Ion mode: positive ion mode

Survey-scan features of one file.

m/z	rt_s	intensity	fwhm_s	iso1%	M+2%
124.923	47	2.4e2	4	-	-
1226.315	47	1.8e2	2	-	-
810.510	47	1.6e2	2	-	-
122.923	48	1.1e3	4	-	-
418.721	48	3.3e2	2	-	-
208.971	49	1.0e3	3	-	-
181.961	49	6.6e2	2	-	-
418.944	49	2.2e2	3	-	-
222.985	49	1.6e3	2	-	-
213.073	49	7.2e2	2	-	-
175.113	50	2.3e3	2	-	-
185.032	50	1.2e3	2	-	-
296.061	50	4.7e2	2	-	-
176.122	50	3.7e2	2	-	-
323.934	50	3.0e2	2	-	-
222.028	50	1.7e2	2	-	-
174.894	50	2.7e2	6	-	-
446.749	50	1.5e2	3	-	-
147.074	51	5.7e2	3	-	-
258.107	51	3.0e2	3	-	-
310.822	51	1.8e2	4	-	-
104.099	51	6.6e2	3	-	-
130.045	51	6.2e2	5	-	-
148.060	52	4.2e2	3	-	-
159.076	52	1.8e2	3	-	-
176.104	52	1.4e2	3	-	-
353.080	54	1.8e2	3	-	-
516.993	55	3.3e2	5	-	-
458.176	55	5.2e2	2	-	-
117.073	55	2.3e2	2	-	-
1201.188	55	1.5e2	2	-	-
382.071	56	7.5e2	3	-	-
383.072	56	5.9e2	4	-	-
723.169	56	5.5e2	2	-	-
244.089	56	5.1e2	3	-	-
783.190	56	4.0e2	2	28	-
325.108	56	3.0e2	4	-	-
543.111	56	2.9e2	3	-	-
279.045	56	2.7e2	3	-	-
1065.272	56	2.4e2	2	-	-
